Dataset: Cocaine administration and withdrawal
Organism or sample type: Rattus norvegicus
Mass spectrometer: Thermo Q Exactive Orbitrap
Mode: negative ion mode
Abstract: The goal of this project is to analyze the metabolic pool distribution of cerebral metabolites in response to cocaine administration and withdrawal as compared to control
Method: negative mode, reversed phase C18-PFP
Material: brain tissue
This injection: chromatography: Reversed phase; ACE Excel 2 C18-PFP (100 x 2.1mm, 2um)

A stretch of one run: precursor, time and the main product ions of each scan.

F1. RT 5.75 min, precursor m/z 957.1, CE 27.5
281.3: 0.11
478.4: 1.00

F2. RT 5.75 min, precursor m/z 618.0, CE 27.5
197.1: 0.22
266.2: 0.19
279.8: 0.28
280.5: 0.11
352.4: 0.49
366.6: 0.11
406.3: 0.13
407.7: 0.15
408.5: 0.28
457.2: 1.00
483.2: 0.15
499.6: 0.11
542.3: 0.93
545.6: 0.17
555.5: 0.38
556.6: 0.16
580.6: 0.13
585.7: 0.13
598.7: 0.33
599.5: 0.48
600.6: 0.64
601.4: 0.14

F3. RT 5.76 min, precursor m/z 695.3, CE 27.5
205.2: 0.02
233.1: 0.03
257.2: 0.05
277.2: 0.59
278.3: 0.02
302.4: 0.02
320.3: 0.05
348.3: 0.02
392.2: 0.09
415.3: 0.01
417.2: 1.00
418.3: 0.06
435.2: 0.05
436.3: 0.01
477.2: 0.06
647.6: 0.02

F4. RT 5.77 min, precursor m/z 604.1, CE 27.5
280.3: 0.03
285.3: 0.02
323.3: 0.01
338.5: 0.05
366.5: 0.01
394.6: 0.01
457.2: 1.00
483.3: 0.14
484.4: 0.02
527.6: 0.01
528.5: 0.05
542.2: 0.74
545.8: 0.01
574.6: 0.01
584.8: 0.04
585.6: 0.02
586.5: 0.03
587.3: 0.01

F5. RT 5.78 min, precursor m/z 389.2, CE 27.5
147.0: 0.02
243.2: 0.01
271.2: 0.03
297.3: 1.00
315.2: 0.84

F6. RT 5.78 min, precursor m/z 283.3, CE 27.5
83.0: 0.12
109.0: 0.06
135.1: 0.16
155.2: 0.05
159.1: 0.08
161.1: 0.10
163.2: 0.08
173.3: 0.11
174.2: 0.53
175.1: 0.05
185.2: 0.06
187.2: 0.23
189.2: 0.10
199.1: 0.33
200.1: 0.07
214.2: 0.04
227.2: 0.05
255.1: 0.05
263.2: 0.07
265.2: 1.00
266.3: 0.15
281.1: 0.04

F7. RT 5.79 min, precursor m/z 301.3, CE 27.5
203.2: 0.06
257.2: 1.00
283.2: 0.04

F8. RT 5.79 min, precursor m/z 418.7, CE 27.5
191.0: 0.25
221.2: 0.16
222.1: 0.10
237.2: 0.14
285.3: 0.28
286.4: 0.11
295.3: 0.10
302.1: 0.13
311.3: 0.72
312.4: 0.21
327.4: 0.72
328.4: 0.21
343.4: 0.10
373.3: 0.14
385.3: 1.00
386.4: 0.77
387.5: 0.41
389.5: 0.10
399.5: 0.13
400.3: 0.17
401.4: 0.53
402.5: 0.17

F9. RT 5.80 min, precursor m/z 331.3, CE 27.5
313.3: 1.00
314.3: 0.22
331.2: 0.05

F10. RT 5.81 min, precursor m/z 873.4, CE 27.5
726.7: 0.16
741.8: 1.00
752.8: 0.02
801.6: 0.01
811.6: 0.02
812.7: 0.01

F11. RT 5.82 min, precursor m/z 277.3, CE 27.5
177.3: 0.01
179.0: 0.06
191.2: 0.02
203.0: 0.01
233.2: 1.00
234.3: 0.03
257.2: 0.07
259.2: 0.29
260.2: 0.06
261.3: 0.01
275.2: 0.04

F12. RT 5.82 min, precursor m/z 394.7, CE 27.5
130.1: 0.06
259.2: 0.05
267.0: 0.10
277.4: 0.11
303.3: 0.15
314.0: 0.08
323.2: 0.19
337.1: 0.14
338.2: 1.00
339.1: 0.09
349.3: 0.12
351.3: 0.64
352.1: 0.10
361.3: 0.12
363.0: 0.19
366.4: 0.12
367.3: 0.10
375.4: 0.10
376.3: 0.19
377.3: 0.26
379.7: 0.07
380.4: 0.16

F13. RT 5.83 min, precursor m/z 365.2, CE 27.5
273.2: 1.00
291.3: 0.52

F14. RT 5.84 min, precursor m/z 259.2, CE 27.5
80.9: 0.22
82.9: 0.50
95.0: 0.11
97.0: 0.39
108.9: 0.36
123.1: 0.17
146.1: 0.23
149.1: 0.16
159.0: 0.28
160.1: 0.07
163.2: 0.16
173.0: 0.09
174.0: 0.05
175.1: 0.10
203.3: 0.25
231.2: 0.51
232.2: 0.07
239.2: 1.00
240.1: 0.20
241.2: 0.23
255.2: 0.07
257.2: 0.09

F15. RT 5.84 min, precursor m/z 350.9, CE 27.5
233.2: 1.00
259.2: 0.24
277.2: 0.54
335.2: 0.12
336.3: 0.09

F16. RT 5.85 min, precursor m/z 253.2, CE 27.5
82.9: 0.02
97.0: 0.01
111.1: 0.01
127.1: 0.01
164.9: 0.01
167.0: 0.01
181.2: 0.01
209.1: 0.05
217.3: 0.01
220.1: 0.02
225.0: 0.01
235.1: 0.34
236.2: 0.07
253.1: 1.00

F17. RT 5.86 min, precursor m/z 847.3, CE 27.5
406.7: 0.03
472.6: 0.03
488.6: 0.03
544.3: 0.09
700.5: 0.47
713.7: 0.16
714.6: 0.17
715.8: 0.03
726.7: 0.08
757.1: 0.03
771.8: 0.06
785.6: 0.23
786.7: 0.15
787.6: 0.04
797.7: 1.00
808.4: 0.10
809.4: 0.14
810.6: 0.16
811.6: 0.06
818.1: 0.03
828.6: 0.02
829.8: 0.03

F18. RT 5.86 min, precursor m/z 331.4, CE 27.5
313.2: 1.00
314.3: 0.17
331.3: 0.03

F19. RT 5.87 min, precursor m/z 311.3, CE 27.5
183.1: 0.13
198.9: 0.01
264.2: 0.02
265.3: 0.04
293.4: 1.00
294.3: 0.27
311.3: 0.18

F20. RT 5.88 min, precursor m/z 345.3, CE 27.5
313.3: 1.00
314.3: 0.13
331.3: 0.03

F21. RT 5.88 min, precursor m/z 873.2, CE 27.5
726.7: 0.06
741.7: 1.00

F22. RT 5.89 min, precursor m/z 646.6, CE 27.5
261.2: 0.06
263.3: 0.21
347.3: 0.12
364.4: 0.39
365.4: 0.46
366.4: 0.25
367.5: 0.19
390.5: 1.00
391.5: 0.27
392.4: 0.33
393.4: 0.08
406.5: 0.13
408.4: 0.07
598.7: 0.19
599.8: 0.08
614.6: 0.36
615.9: 0.20
616.7: 0.90
617.7: 0.39
627.6: 0.77
628.6: 0.44
629.7: 0.14

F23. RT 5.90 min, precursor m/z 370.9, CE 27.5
149.1: 0.03
227.1: 0.17
251.4: 0.06
253.3: 0.58
275.4: 0.06
283.1: 0.14
295.3: 0.06
297.2: 0.05
311.4: 0.08
313.2: 0.27
323.7: 0.05
326.1: 0.15
327.2: 0.09
328.0: 0.07
337.1: 0.05
339.2: 0.05
341.2: 0.06
351.3: 0.14
352.3: 0.23
353.2: 1.00
354.3: 0.14
355.3: 0.06

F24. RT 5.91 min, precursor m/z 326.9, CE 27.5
181.1: 0.04
183.1: 0.10
184.0: 0.16
185.0: 0.07
197.0: 0.04
230.2: 0.04
254.2: 0.06
265.4: 0.06
281.2: 0.07
282.1: 0.06
283.3: 0.90
291.3: 0.10
293.7: 0.04
294.4: 0.07
295.3: 0.12
298.1: 0.05
307.5: 0.05
308.4: 0.14
309.4: 1.00
310.4: 0.06
311.2: 0.04
325.3: 0.07

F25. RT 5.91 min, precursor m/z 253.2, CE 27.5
83.1: 0.01
111.1: 0.01
155.1: 0.01
235.2: 0.20
236.3: 0.06
253.1: 1.00

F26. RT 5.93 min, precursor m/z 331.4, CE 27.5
313.3: 1.00
314.3: 0.24
331.3: 0.05

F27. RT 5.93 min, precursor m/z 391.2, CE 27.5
147.1: 0.01
245.1: 0.01
273.2: 0.02
299.2: 1.00
317.2: 0.69

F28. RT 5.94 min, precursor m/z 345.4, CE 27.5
313.3: 1.00
314.3: 0.21
327.3: 0.01
331.2: 0.05
332.3: 0.01

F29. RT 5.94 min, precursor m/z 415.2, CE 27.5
147.0: 0.01
183.1: 0.01
279.2: 0.02
281.2: 0.01
297.2: 0.11
323.2: 0.98
341.2: 1.00
371.2: 0.02

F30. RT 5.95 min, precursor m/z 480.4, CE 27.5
408.5: 0.15
409.3: 1.00
421.4: 0.03
423.5: 0.10
424.3: 0.65
425.3: 0.09
437.3: 0.04

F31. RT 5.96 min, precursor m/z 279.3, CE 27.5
207.1: 0.01
234.4: 0.02
243.3: 0.02
248.1: 0.02
259.3: 0.03
261.2: 1.00
262.3: 0.21
279.4: 0.01

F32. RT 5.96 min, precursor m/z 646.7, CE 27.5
237.2: 0.07
263.2: 0.22
347.3: 0.12
364.4: 0.36
365.4: 0.55
366.4: 0.19
367.4: 0.17
390.4: 1.00
391.4: 0.25
392.4: 0.32
393.5: 0.08
406.5: 0.21
408.4: 0.07
598.6: 0.19
599.6: 0.07
614.7: 0.38
615.7: 0.16
616.7: 0.99
617.7: 0.40
627.6: 0.65
628.6: 0.40
629.6: 0.10

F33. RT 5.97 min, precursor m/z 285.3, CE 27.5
83.1: 0.04
108.9: 0.03
123.0: 0.06
135.1: 0.02
137.1: 0.04
149.1: 0.04
159.0: 0.10
161.0: 0.09
163.1: 0.03
174.1: 0.81
175.1: 0.06
181.2: 0.03
189.2: 0.11
201.1: 0.15
205.2: 0.04
229.2: 0.03
255.2: 0.03
257.2: 0.02
265.1: 0.08
267.2: 1.00
268.2: 0.19
283.3: 0.03

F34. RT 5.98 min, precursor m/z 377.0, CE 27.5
259.2: 1.00
285.2: 0.26
303.2: 0.85

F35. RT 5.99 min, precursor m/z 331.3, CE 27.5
313.2: 1.00
314.3: 0.22
331.2: 0.04

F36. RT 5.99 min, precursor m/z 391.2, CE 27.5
147.1: 0.01
273.2: 0.01
299.3: 1.00
317.3: 0.41

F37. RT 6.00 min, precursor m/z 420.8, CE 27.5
189.1: 0.13
285.1: 0.14
303.3: 0.13
311.3: 0.13
313.5: 0.11
327.2: 0.28
329.2: 0.37
344.3: 0.18
345.4: 1.00
347.1: 0.22
355.3: 0.11
362.6: 0.16
365.5: 0.11
378.5: 0.11
387.3: 0.47
389.4: 0.38
392.3: 0.18
401.5: 0.20
402.6: 0.34
403.3: 0.51
404.2: 0.17
419.3: 0.41

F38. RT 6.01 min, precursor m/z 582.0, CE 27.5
435.3: 1.00
461.2: 0.06
506.3: 0.02
520.4: 0.01

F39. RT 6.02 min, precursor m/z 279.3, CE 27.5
83.1: 0.03
97.1: 0.01
243.2: 0.02
244.3: 0.01
259.2: 0.05
261.2: 1.00
262.2: 0.12
279.3: 0.03

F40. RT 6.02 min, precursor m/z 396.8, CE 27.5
279.4: 0.04
287.1: 0.13
335.5: 0.04
336.4: 0.06
337.2: 0.06
338.3: 0.04
339.5: 0.09
340.4: 0.11
342.2: 0.04
351.4: 0.19
352.4: 0.04
353.1: 0.09
355.1: 0.03
364.3: 0.06
366.0: 0.18
367.3: 0.12
369.1: 1.00
370.1: 0.32
377.4: 0.21
378.4: 0.06
379.4: 0.12
381.7: 0.07

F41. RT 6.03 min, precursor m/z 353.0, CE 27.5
110.8: 0.11
183.0: 0.08
211.0: 0.07
235.1: 0.06
252.4: 0.07
294.6: 0.08
295.3: 0.10
308.3: 0.10
309.2: 0.27
310.4: 0.17
320.1: 0.09
322.4: 0.09
323.3: 0.09
324.4: 0.22
325.5: 0.30
334.1: 0.07
335.7: 0.47
336.3: 0.79
337.2: 1.00
338.3: 0.48
347.3: 0.42
353.3: 0.11

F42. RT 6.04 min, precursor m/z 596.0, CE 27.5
241.1: 0.03
243.1: 0.06
264.1: 0.04
330.4: 0.04
415.3: 0.05
435.3: 0.95
463.4: 0.88
464.3: 0.32
493.5: 0.04
505.4: 1.00
506.5: 0.35
507.5: 0.03
533.6: 0.05
537.4: 0.09
563.8: 0.04
566.4: 0.05
567.7: 0.04
576.7: 0.05
577.5: 0.11
578.8: 0.11
579.5: 0.10
581.4: 0.04

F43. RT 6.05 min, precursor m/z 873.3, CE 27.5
726.6: 0.27
741.7: 1.00
752.7: 0.05
811.6: 0.02

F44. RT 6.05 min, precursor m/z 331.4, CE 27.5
313.3: 1.00
314.3: 0.24
331.2: 0.04

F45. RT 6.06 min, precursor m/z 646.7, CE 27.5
237.4: 0.07
261.3: 0.05
263.2: 0.23
347.4: 0.12
364.5: 0.43
365.4: 0.62
366.4: 0.17
367.4: 0.17
390.4: 1.00
391.5: 0.28
392.4: 0.27
393.5: 0.07
406.4: 0.19
598.7: 0.15
599.6: 0.09
614.6: 0.40
615.9: 0.26
616.7: 0.96
617.7: 0.39
627.6: 0.54
628.6: 0.33
629.7: 0.11

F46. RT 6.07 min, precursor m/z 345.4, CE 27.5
313.3: 1.00
314.3: 0.23
327.3: 0.01
331.3: 0.06
332.3: 0.01

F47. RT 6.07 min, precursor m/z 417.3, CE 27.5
325.2: 0.44
343.2: 1.00

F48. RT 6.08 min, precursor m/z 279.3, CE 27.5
83.0: 0.02
140.1: 0.01
204.9: 0.01
233.3: 0.02
243.3: 0.03
244.3: 0.02
247.3: 0.01
259.1: 0.07
261.2: 1.00
262.3: 0.16

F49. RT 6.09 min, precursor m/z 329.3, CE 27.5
231.2: 0.08
251.2: 0.02
285.2: 1.00
286.3: 0.06
311.3: 0.10
312.3: 0.02

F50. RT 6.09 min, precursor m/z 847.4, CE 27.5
408.3: 0.02
488.5: 0.01
664.7: 0.04
700.7: 1.00
713.5: 0.05
714.7: 0.03
715.8: 0.02
726.7: 0.17
770.5: 0.03
771.7: 0.02
784.3: 0.02
785.7: 0.12
786.8: 0.06
787.7: 0.02
797.8: 0.52
802.5: 0.01
810.5: 0.02
811.8: 0.02
828.5: 0.02

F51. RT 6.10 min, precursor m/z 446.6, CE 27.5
191.0: 0.09
192.1: 0.02
281.4: 0.02
295.4: 0.05
313.3: 1.00
314.3: 0.23
315.3: 0.05
331.3: 0.03
415.4: 0.32
416.4: 0.11
417.3: 0.04
427.4: 0.12
428.4: 0.05
429.4: 0.02

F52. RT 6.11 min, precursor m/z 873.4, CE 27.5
726.6: 1.00
741.6: 0.64
752.6: 0.16
753.6: 0.02
796.6: 0.02
811.6: 0.08

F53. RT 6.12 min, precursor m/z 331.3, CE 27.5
313.3: 1.00
314.3: 0.22
331.3: 0.05

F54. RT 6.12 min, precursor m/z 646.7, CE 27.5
237.3: 0.06
261.3: 0.06
263.3: 0.20
347.4: 0.10
364.4: 0.34
365.4: 0.60
366.4: 0.21
367.4: 0.13
390.4: 1.00
391.4: 0.23
392.5: 0.27
393.6: 0.07
406.4: 0.18
598.7: 0.16
599.6: 0.06
614.6: 0.31
615.8: 0.18
616.7: 0.99
617.6: 0.38
627.6: 0.56
628.5: 0.35
629.6: 0.13

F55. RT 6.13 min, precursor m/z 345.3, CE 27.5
313.3: 1.00
314.4: 0.23
331.3: 0.05
332.3: 0.01

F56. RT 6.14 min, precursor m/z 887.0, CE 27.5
283.3: 0.45
284.3: 0.07
297.1: 0.08
303.3: 0.14
315.1: 0.03
419.2: 0.58
420.3: 0.06
439.2: 0.07
579.2: 0.04
581.3: 1.00
582.4: 0.21
599.5: 0.20
600.5: 0.08
601.4: 0.19
602.3: 0.05
738.6: 0.06
764.8: 0.08
765.6: 0.08
823.6: 0.17
824.6: 0.12
826.6: 0.11
827.6: 0.06

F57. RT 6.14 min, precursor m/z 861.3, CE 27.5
281.4: 0.04
420.5: 0.06
502.3: 0.05
579.2: 0.08
581.5: 0.06
699.9: 0.05
713.5: 0.11
727.7: 0.15
728.7: 0.07
739.6: 0.32
740.5: 0.07
769.6: 0.11
770.6: 0.08
797.6: 0.05
798.6: 0.52
799.7: 1.00
800.9: 0.38
801.7: 0.08
809.8: 0.05
810.6: 0.05
841.2: 0.05
843.0: 0.09

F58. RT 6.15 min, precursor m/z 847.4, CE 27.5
392.6: 0.04
406.4: 0.02
408.5: 0.03
474.2: 0.02
559.6: 0.03
664.5: 0.08
686.3: 0.03
700.6: 1.00
713.6: 0.10
714.7: 0.05
715.8: 0.04
726.7: 0.09
755.8: 0.03
771.6: 0.07
785.7: 0.17
786.6: 0.15
797.7: 0.51
810.6: 0.07
811.7: 0.02
828.3: 0.04
830.9: 0.04
847.3: 0.02

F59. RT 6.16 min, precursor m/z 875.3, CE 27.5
726.6: 1.00
727.7: 0.42
741.7: 0.32
742.7: 0.17
743.6: 0.07
752.7: 0.10
753.6: 0.05
754.7: 0.01
796.4: 0.01
811.7: 0.04
812.6: 0.03

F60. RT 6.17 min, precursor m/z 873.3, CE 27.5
726.7: 0.39
741.7: 1.00
752.6: 0.05
797.6: 0.01
811.7: 0.02

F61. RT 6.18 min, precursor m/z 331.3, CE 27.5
313.2: 1.00
314.4: 0.15
331.2: 0.03

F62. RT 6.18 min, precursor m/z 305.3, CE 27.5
191.1: 0.03
205.0: 0.01
207.2: 0.07
219.1: 0.02
233.2: 0.01
261.2: 1.00
262.4: 0.05
269.4: 0.01
277.1: 0.02
285.2: 0.04
286.5: 0.03
287.4: 0.34
288.3: 0.09
289.3: 0.02
303.3: 0.06

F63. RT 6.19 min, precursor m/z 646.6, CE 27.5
237.3: 0.06
261.2: 0.05
263.2: 0.20
347.3: 0.10
364.4: 0.38
365.4: 0.55
366.4: 0.18
367.5: 0.12
390.4: 1.00
391.4: 0.22
392.5: 0.22
393.6: 0.05
406.5: 0.19
598.7: 0.15
599.7: 0.06
614.7: 0.37
615.9: 0.25
616.7: 0.80
617.7: 0.40
627.5: 0.56
628.6: 0.37
629.8: 0.12
